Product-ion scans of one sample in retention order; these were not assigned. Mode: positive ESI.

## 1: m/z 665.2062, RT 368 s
205.049; 1045
241.087; 611
243.066; 611
259.098; 2654
278.059; 900
287.081; 2861
287.313; 1190
296.086; 2668
297.077; 804
305.087; 1608
333.068; 1688
353.071; 675
395.035; 627
407.116; 1334
411.104; 1190
416.124; 7490
417.126; 804
425.126; 804
536.098; 820
536.161; 10000
536.663; 7090
536.867; 579
537.166; 2428
537.667; 1495
538.159; 579
556.672; 579
636.528; 627
636.769; 643

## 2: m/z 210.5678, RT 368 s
142.031; 742
142.986; 459
145.112; 459
149.020; 459
151.017; 477
153.134; 512
156.028; 495
157.989; 760
158.033; 919
162.043; 671
167.036; 2456
168.055; 459
176.042; 7935
176.226; 689
177.050; 1007
184.958; 477
185.049; 10000
187.050; 548
187.106; 565
188.966; 583
194.053; 4929
197.061; 1537
199.036; 618
199.054; 636
199.117; 1042
206.060; 724
208.064; 3374
209.062; 636

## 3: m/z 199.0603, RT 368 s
84.960; 1126
106.993; 824
133.967; 439
133.992; 439
138.964; 412
152.064; 577
155.035; 494
156.080; 851
156.961; 2061
158.000; 742
160.028; 906
169.066; 494
174.974; 10000
176.040; 5688
176.980; 879
178.079; 687
179.991; 632
184.997; 1071
185.046; 3545
186.057; 1292
188.057; 961
188.979; 989
189.021; 659
192.982; 2087
193.985; 439
194.049; 3022
195.054; 522
197.056; 2720

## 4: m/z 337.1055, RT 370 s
136.037; 494
149.013; 831
174.024; 450
181.063; 719
199.071; 450
217.170; 450
228.030; 562
264.063; 944
272.040; 607
280.702; 719
282.062; 674
287.078; 764
289.940; 719
293.907; 652
298.098; 517
303.923; 742
305.076; 742
308.098; 696
310.072; 1663
310.119; 719
311.227; 562
312.936; 899
323.109; 607
325.096; 494
327.849; 629
335.220; 2314
335.272; 629
337.106; 10000

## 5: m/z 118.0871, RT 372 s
113.971; 603
115.506; 653
118.089; 10000

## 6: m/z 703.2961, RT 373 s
483.173; 375
484.175; 386
485.196; 418
491.074; 439
497.183; 1243
498.194; 761
499.186; 557
511.189; 418
537.308; 632
538.301; 1093
556.202; 418
557.207; 439
566.075; 439
596.931; 450
604.259; 386
630.231; 600
657.264; 815
658.255; 1061
659.235; 675
674.280; 375
685.289; 1479
686.321; 418
699.369; 3237
699.564; 471
700.276; 686
700.366; 4844
701.360; 2476
703.304; 10000

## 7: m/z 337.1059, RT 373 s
107.087; 490
108.990; 557
125.013; 1537
126.025; 401
127.014; 980
134.950; 557
197.050; 601
203.177; 401
204.092; 623
212.068; 623
250.943; 980
268.052; 401
268.878; 446
271.045; 535
292.106; 668
295.917; 446
297.914; 579
308.114; 490
310.069; 1937
310.107; 646
317.929; 446
324.092; 401
327.057; 579
334.947; 468
334.988; 423
335.208; 446
335.263; 847
337.108; 10000

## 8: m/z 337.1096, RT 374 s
91.052; 1189
125.017; 10000
127.015; 1607
141.032; 964
145.066; 675
149.019; 707
156.083; 739
186.225; 1061
192.041; 707
212.917; 964
229.092; 964
231.935; 1029
234.093; 772
235.164; 772
248.925; 804
267.047; 739
272.084; 1254
276.164; 707
276.908; 1222
277.919; 868
286.912; 1961
299.914; 996
302.973; 707
308.093; 1189
310.071; 2797
323.214; 836
325.101; 868
334.154; 964

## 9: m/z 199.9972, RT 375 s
97.008; 1193
122.917; 963
125.133; 917
135.944; 872
138.075; 1147
140.959; 1743
147.021; 2477
149.059; 1467
172.076; 734
173.008; 872
175.973; 2568
176.012; 1560
176.982; 4817
178.066; 2018
185.039; 1560
190.963; 1193
194.063; 2156
194.992; 2202
196.972; 1881
197.056; 2935
199.995; 10000

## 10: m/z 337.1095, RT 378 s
91.047; 828
107.049; 920
124.993; 767
125.017; 613
159.041; 859
169.031; 889
199.115; 644
216.026; 828
225.043; 1135
229.076; 613
233.907; 1074
234.075; 706
238.085; 736
253.884; 1196
257.085; 675
259.015; 552
268.114; 767
276.880; 675
287.125; 859
289.156; 859
294.923; 1135
310.111; 552
312.915; 675
314.877; 736
316.094; 920
317.935; 644
320.267; 1074
337.106; 10000

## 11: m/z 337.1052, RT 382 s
107.087; 356
139.986; 594
158.922; 391
170.068; 526
177.031; 407
188.971; 628
222.087; 424
233.092; 441
246.912; 984
270.061; 424
288.944; 475
290.904; 391
294.917; 798
295.911; 374
303.098; 628
305.094; 475
307.922; 679
308.913; 764
309.085; 611
310.078; 849
311.136; 424
311.922; 424
313.944; 577
323.074; 441
333.094; 730
333.901; 509
335.213; 594
337.105; 10000

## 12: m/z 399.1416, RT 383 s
129.069; 878
163.073; 980
212.926; 946
218.006; 1081
260.096; 1115
270.882; 1149
287.113; 878
301.909; 946
304.038; 1081
304.908; 878
307.877; 845
317.114; 1081
323.069; 1182
330.056; 878
332.859; 878
334.040; 1014
350.876; 1418
353.150; 1317
356.029; 845
361.078; 811
366.770; 845
379.304; 811
385.352; 845
386.100; 811
387.855; 1081
389.201; 946
395.344; 912
399.145; 10000

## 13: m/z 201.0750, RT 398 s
117.074; 2454
125.985; 2726
156.987; 1090
157.039; 2909
164.994; 1909
176.943; 2000
176.969; 4817
178.061; 10000
179.194; 2090
187.063; 9178
188.068; 3000
190.023; 3089
190.066; 2180
190.967; 1182
192.072; 5270
193.982; 1454
194.992; 4635
195.997; 4452
197.055; 2363
198.042; 2000
199.078; 1363
199.107; 2090
201.072; 7087

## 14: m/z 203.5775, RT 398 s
86.862; 901
110.977; 1047
119.090; 872
129.073; 1105
130.073; 814
141.023; 843
148.045; 988
149.036; 901
162.046; 901
169.053; 2441
173.100; 959
178.036; 1541
178.058; 9097
179.062; 1047
182.780; 959
183.074; 1454
184.909; 930
187.039; 930
187.063; 7324
187.100; 1133
190.067; 5728
191.067; 1802
192.052; 1133
192.071; 2878
197.920; 988
198.236; 814
201.075; 10000
202.051; 814

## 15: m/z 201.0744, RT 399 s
87.032; 439
132.050; 419
140.029; 579
147.115; 479
151.047; 1078
155.090; 439
159.038; 499
160.976; 519
164.982; 619
165.081; 599
168.043; 659
169.014; 519
169.065; 918
176.981; 1757
177.084; 519
178.006; 499
178.060; 10000
181.989; 858
182.928; 479
184.977; 559
187.064; 2175
188.069; 679
192.051; 1018
194.984; 699
195.081; 459
201.077; 1198

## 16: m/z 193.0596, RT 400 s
89.060; 1509
99.001; 1118
117.997; 1229
149.113; 1340
152.083; 1396
152.952; 1118
155.083; 2123
170.041; 2458
170.954; 1956
178.058; 10000
179.044; 1285
181.063; 1118
184.059; 1173
187.063; 7261
190.063; 1787

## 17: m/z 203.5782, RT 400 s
79.051; 569
115.055; 729
131.026; 524
131.054; 569
131.086; 524
151.042; 638
152.184; 775
153.070; 638
158.066; 684
159.038; 729
162.973; 638
168.095; 592
169.051; 1367
170.041; 752
175.990; 911
178.057; 3235
180.036; 752
181.030; 638
183.021; 706
183.063; 706
183.807; 865
187.063; 10000
189.056; 980
190.067; 3372
197.014; 638
201.034; 797
201.075; 6172
202.052; 775

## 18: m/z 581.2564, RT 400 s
136.923; 180
169.082; 186
203.248; 169
227.114; 169
227.923; 186
244.940; 163
245.124; 273
247.948; 192
249.106; 157
316.884; 262
337.107; 1163
338.110; 227
355.133; 378
355.163; 221
388.815; 175
395.187; 238
407.864; 198
435.202; 233
441.114; 175
445.141; 180
468.429; 198
482.276; 192
488.354; 151
542.313; 175
553.000; 163
578.164; 175
579.268; 529
581.257; 10000

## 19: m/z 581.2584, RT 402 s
125.095; 323
169.090; 185
176.082; 192
211.993; 208
296.916; 208
320.092; 192
322.118; 231
324.139; 215
337.107; 677
345.424; 223
395.173; 231
396.176; 231
413.174; 285
415.906; 285
420.840; 208
425.802; 185
435.203; 262
468.145; 223
483.034; 200
493.183; 192
512.000; 262
515.424; 231
524.166; 208
554.277; 285
562.045; 254
579.180; 277
579.262; 1054
581.258; 10000

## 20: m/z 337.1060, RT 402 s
95.083; 588
154.066; 560
165.017; 672
171.086; 784
175.147; 869
177.019; 532
195.059; 1149
199.137; 532
208.093; 645
219.069; 6694
225.085; 1036
229.074; 560
239.062; 1036
243.097; 756
246.083; 588
263.068; 1121
276.882; 728
287.081; 616
292.893; 588
294.064; 784
294.922; 980
302.911; 1204
312.929; 812
314.905; 1121
315.113; 756
330.928; 645
335.295; 588
337.108; 10000

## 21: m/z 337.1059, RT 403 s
95.011; 484
117.036; 445
119.084; 445
139.077; 561
159.036; 406
159.049; 561
178.057; 754
212.923; 425
219.066; 774
229.127; 542
241.081; 425
242.930; 406
267.158; 503
290.987; 503
299.901; 600
305.154; 580
305.846; 445
314.101; 464
315.098; 793
321.321; 425
321.902; 503
327.155; 503
335.061; 735
335.126; 10000
337.104; 7271

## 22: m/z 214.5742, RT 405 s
84.947; 663
85.062; 635
120.980; 635
125.837; 1077
131.926; 856
140.913; 663
143.996; 829
146.030; 718
153.046; 801
161.033; 912
170.044; 2238
174.820; 663
179.049; 1741
181.042; 912
182.048; 1520
184.053; 1381
189.059; 1326
191.051; 773
193.057; 829
194.952; 967
203.067; 4448
207.249; 1022
208.992; 690
209.060; 690
209.945; 773
212.071; 10000
212.271; 1105
213.053; 939

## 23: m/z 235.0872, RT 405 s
76.971; 403
121.089; 421
121.910; 474
131.087; 403
152.035; 772
154.016; 579
174.028; 562
176.043; 491
177.141; 544
178.082; 439
180.042; 491
182.010; 562
182.044; 403
185.056; 421
199.046; 649
200.953; 754
203.067; 4895
211.074; 439
212.071; 10000
212.761; 403
215.071; 421
221.077; 2106
221.115; 597
224.087; 491
226.083; 1913
227.071; 491
229.993; 421
235.088; 2158

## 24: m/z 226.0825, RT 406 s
114.970; 961
131.050; 1038
141.000; 1384
145.015; 1000
150.894; 1692
175.073; 1692
178.085; 1000
179.956; 923
181.026; 1808
182.046; 2039
184.039; 1270
189.061; 1500
190.074; 1307
194.062; 1154
197.057; 1000
203.065; 2961
203.087; 1038
206.065; 1154
208.085; 923
212.071; 10000
214.055; 1769
215.070; 1000
217.081; 1346
219.034; 1000
220.263; 1000
222.063; 1230
224.038; 1000
224.086; 1731

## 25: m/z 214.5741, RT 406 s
143.998; 775
161.040; 1179
162.007; 943
165.073; 842
170.041; 1515
171.052; 875
175.065; 842
176.945; 1145
177.045; 1246
183.018; 909
184.060; 1044
187.060; 707
188.043; 1346
189.074; 741
193.058; 741
194.060; 4006
203.067; 10000
206.066; 775
212.072; 7881
212.212; 943

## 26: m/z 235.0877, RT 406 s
133.063; 540
142.032; 468
149.017; 594
165.031; 432
184.044; 468
185.051; 576
193.101; 1388
194.057; 1099
195.048; 468
198.056; 504
202.065; 504
202.098; 558
203.066; 5010
203.233; 450
211.985; 450
212.074; 10000
213.929; 450
214.073; 594
214.797; 667
215.036; 540
217.079; 883
221.073; 1388
223.081; 522
225.147; 558
226.083; 2054
226.287; 630
226.893; 594
229.999; 937

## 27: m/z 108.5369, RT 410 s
87.007; 1389
89.658; 1575
96.010; 1296
97.512; 2500
98.513; 10000
99.946; 1111
106.652; 555

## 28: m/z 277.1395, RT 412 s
81.071; 923
84.958; 846
99.988; 2423
121.097; 846
142.009; 1615
149.015; 2269
156.040; 3154
173.014; 884
177.011; 1307
184.087; 1654
209.039; 961
209.066; 1038
211.994; 923
221.042; 1077
229.997; 1885
230.928; 923
230.979; 1230
231.939; 1154
233.979; 1577
234.949; 2808
235.000; 1000
235.952; 1077
239.039; 923
248.009; 923
257.976; 1038
268.897; 1384
275.071; 1769
277.139; 10000

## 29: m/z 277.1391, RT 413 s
102.974; 1327
114.028; 1681
149.009; 1017
151.054; 1239
152.977; 1327
154.941; 1327
156.037; 2876
170.920; 1062
184.063; 1106
194.907; 1726
198.959; 1991
201.947; 1504
213.924; 1194
216.970; 1416
217.039; 1681
226.087; 1106
229.998; 3408
234.808; 1062
234.947; 1858
235.045; 1372
250.894; 1549
252.960; 2478
253.067; 1106
266.948; 1416
269.774; 1549
270.989; 1283
273.080; 1194
277.137; 10000

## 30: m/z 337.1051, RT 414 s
157.100; 685
177.016; 562
191.067; 685
215.010; 440
221.070; 660
231.060; 464
232.965; 685
233.152; 611
238.888; 538
254.876; 464
261.926; 611
269.014; 929
269.930; 734
288.149; 513
290.911; 440
294.920; 587
295.052; 685
295.145; 929
306.905; 880
308.909; 464
311.178; 611
315.135; 685
316.901; 562
319.296; 464
320.901; 587
323.690; 734
335.124; 2544
337.106; 10000

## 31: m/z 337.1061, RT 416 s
80.947; 597
139.109; 877
155.138; 807
177.045; 912
185.098; 667
201.071; 842
204.093; 807
219.180; 1368
220.078; 737
230.085; 702
253.096; 842
255.030; 702
255.065; 667
290.874; 1053
305.060; 1228
305.114; 807
308.910; 1333
311.877; 737
312.925; 1017
316.048; 877
316.950; 737
321.880; 1088
324.903; 877
325.022; 597
328.158; 667
330.383; 877
332.834; 772
337.110; 10000

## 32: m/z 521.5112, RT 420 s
145.070; 1861
184.073; 10000
190.060; 1512
213.051; 1512
220.977; 1918
281.076; 1512
307.261; 1395
313.145; 2907
343.104; 1453
363.173; 1453
365.874; 1918
366.924; 1686
369.141; 2849
387.089; 1569
396.855; 2035
436.406; 1453
440.844; 1512
450.887; 1453
454.939; 2500
461.409; 1628
476.058; 2210
498.492; 6918
498.996; 2383
502.318; 1512
507.505; 9126
508.005; 4243
510.497; 2500
519.002; 1744

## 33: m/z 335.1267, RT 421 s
123.035; 503
149.062; 607
149.136; 485
151.097; 572
189.052; 2842
199.075; 433
231.104; 901
248.110; 485
264.079; 693
265.086; 451
267.049; 659
276.916; 399
277.916; 416
279.899; 416
287.067; 399
296.062; 433
302.084; 676
309.696; 451
309.896; 555
312.931; 503
320.906; 416
323.125; 659
324.131; 745
331.359; 624
332.118; 485
333.213; 1074
333.367; 416
335.129; 10000

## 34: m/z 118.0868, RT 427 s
79.021; 688
96.998; 1014
100.078; 1196
113.037; 978
115.030; 652
118.088; 10000

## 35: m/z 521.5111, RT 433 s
186.994; 1177
215.976; 1312
223.107; 1131
249.002; 1493
261.873; 1086
262.075; 1177
266.919; 1267
279.067; 1086
282.355; 1131
289.116; 1855
323.157; 1357
335.144; 1312
343.307; 1131
369.133; 1357
383.873; 1131
395.858; 1312
400.848; 1357
406.178; 1675
430.730; 1131
462.219; 1177
464.745; 1267
471.654; 1177
479.019; 1448
480.569; 1222
489.764; 1177
498.492; 3394
507.502; 10000
508.009; 2715

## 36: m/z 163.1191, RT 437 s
81.069; 921
120.080; 1514
121.091; 1020
122.019; 691
125.071; 625
134.095; 1217
135.086; 757
141.088; 1118
148.078; 2203
149.054; 1349
149.122; 3191
151.068; 1118
163.119; 10000

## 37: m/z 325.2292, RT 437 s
135.002; 540
173.099; 757
176.107; 2306
177.045; 468
189.009; 468
197.048; 649
200.982; 486
211.080; 504
213.040; 540
214.112; 540
239.069; 1009
243.113; 594
253.126; 612
264.065; 612
266.975; 486
269.056; 847
271.097; 1388
281.164; 5908
282.986; 576
294.074; 865
295.172; 667
296.115; 540
296.183; 1730
297.192; 1225
304.920; 504
314.013; 667
323.192; 594
325.231; 10000

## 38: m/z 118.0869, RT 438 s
116.974; 804
117.019; 536
118.086; 10000
118.248; 670

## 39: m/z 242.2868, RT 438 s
115.981; 339
121.102; 356
151.005; 501
152.951; 501
162.052; 291
172.969; 404
175.023; 372
175.046; 372
188.075; 485
189.056; 372
192.952; 404
198.986; 533
199.039; 372
199.102; 356
201.073; 468
206.925; 307
210.074; 533
218.072; 258
229.088; 468
239.933; 468
242.284; 10000

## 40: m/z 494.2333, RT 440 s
120.089; 1434
185.063; 1355
208.105; 1475
213.054; 2710
217.099; 1554
238.163; 2151
239.157; 1355
249.158; 1315
251.072; 1355
265.083; 1873
266.159; 1793
270.114; 1274
274.074; 1155
289.187; 1235
319.889; 1394
354.114; 1514
356.804; 1235
357.158; 1674
384.872; 1315
390.357; 1195
420.845; 1155
422.177; 2629
423.867; 1394
438.184; 1155
460.195; 2151
476.215; 2032
478.230; 1195
494.230; 10000

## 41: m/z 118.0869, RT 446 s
95.033; 1193
118.086; 10000

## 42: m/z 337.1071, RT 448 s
142.083; 919
154.014; 551
159.060; 866
191.952; 656
200.065; 656
217.035; 604
218.075; 577
219.070; 656
229.088; 604
233.113; 735
234.915; 604
283.133; 656
292.924; 945
294.249; 761
294.880; 604
294.924; 892
295.084; 604
310.102; 814
312.937; 919
313.011; 919
313.127; 945
313.949; 1155
329.211; 709
330.385; 997
335.156; 945
335.222; 1680
335.263; 682
337.108; 10000

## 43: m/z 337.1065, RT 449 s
175.176; 532
218.079; 558
219.997; 638
223.077; 505
225.140; 665
230.076; 665
241.094; 638
254.881; 558
272.144; 825
272.892; 479
274.096; 665
282.083; 878
282.874; 558
290.902; 425
293.048; 851
294.926; 585
299.165; 612
304.060; 745
304.902; 798
306.919; 638
310.109; 558
310.940; 505
314.920; 505
318.214; 585
321.085; 505
335.079; 665
335.124; 1462
337.107; 10000

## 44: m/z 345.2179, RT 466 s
120.934; 392
120.966; 2096
123.042; 769
125.046; 392
154.938; 317
158.072; 332
190.963; 362
203.153; 332
211.944; 392
233.097; 1599
234.100; 905
244.075; 302
244.172; 347
251.103; 1011
252.110; 392
252.787; 347
262.120; 483
265.060; 453
265.247; 362
270.138; 347
273.160; 724
282.007; 302
313.150; 407
320.060; 483
327.207; 407
343.174; 392
343.243; 347
345.220; 10000

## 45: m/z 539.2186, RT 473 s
184.108; 597
195.095; 495
201.041; 626
232.113; 714
234.125; 728
244.066; 1791
245.070; 990
246.071; 568
249.147; 495
250.163; 1266
252.139; 495
252.178; 1470
272.057; 10000
273.057; 2155
274.075; 946
281.086; 1077
401.910; 655
415.790; 670
446.854; 539
498.498; 1427
507.494; 2825
517.031; 553
519.007; 1048
521.208; 931
522.226; 655
523.224; 1165
537.211; 524
539.217; 4585

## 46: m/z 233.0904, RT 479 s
115.998; 1428
116.978; 1904
132.080; 1608
141.010; 1370
152.891; 1964
155.090; 1310
165.015; 1488
167.024; 2024
180.195; 2142
181.027; 2798
187.043; 1548
191.049; 2142
194.079; 1370
195.083; 1370
198.058; 2380
200.048; 2500
201.068; 1488
202.091; 1964
210.072; 6787
212.772; 2500
219.079; 10000
221.794; 1846
222.090; 2559
222.132; 2084
222.212; 1964
228.085; 4048
230.056; 1428
231.089; 3394

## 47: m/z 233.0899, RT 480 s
121.028; 1086
123.078; 1493
128.064; 1131
148.056; 1855
162.043; 1267
172.042; 1267
182.041; 2217
183.068; 1720
190.038; 1131
197.061; 2534
197.134; 2036
198.052; 1493
205.073; 1357
209.056; 1267
210.048; 1538
210.074; 10000
219.041; 1720
219.080; 8735
220.066; 1493
220.082; 1583
221.081; 1946
221.110; 1131
221.757; 3213
221.793; 1267
222.084; 2534
230.060; 1086

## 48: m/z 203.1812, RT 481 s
81.071; 529
91.060; 233
93.066; 142
95.086; 1019
96.091; 148
97.103; 148
105.069; 706
107.087; 199
108.087; 176
109.103; 933
119.087; 1428
121.039; 142
121.102; 541
123.114; 262
133.071; 228
133.101; 1372
134.079; 159
135.117; 524
145.104; 193
147.118; 2390
148.120; 364
153.018; 142
160.119; 188
161.133; 1008
164.067; 188
174.135; 211
175.151; 376
203.181; 10000

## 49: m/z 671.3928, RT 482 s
81.032; 541
125.057; 768
243.173; 1523
244.177; 545
345.241; 7300
346.245; 3049
347.249; 426
349.143; 10000
350.146; 1770

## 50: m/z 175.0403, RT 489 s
98.941; 463
104.059; 1174
109.094; 747
111.041; 783
116.005; 925
119.050; 783
135.934; 854
144.998; 925
149.013; 534
151.975; 498
152.960; 783
158.004; 925
162.049; 1566
162.069; 997
169.955; 676
170.038; 997
171.049; 1246
175.042; 10000

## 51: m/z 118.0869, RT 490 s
75.936; 553
118.086; 10000

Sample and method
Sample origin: Citrus sinensis
MS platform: maXis 4G
Preparation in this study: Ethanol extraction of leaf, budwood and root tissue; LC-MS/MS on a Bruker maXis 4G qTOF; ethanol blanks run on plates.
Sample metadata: genotype: rootstock Swingle; health: Sick; material: Budwood; disease rating: 3.5; strain: Hamlin scion; extract: ethanol; setting: orchard grove
Study: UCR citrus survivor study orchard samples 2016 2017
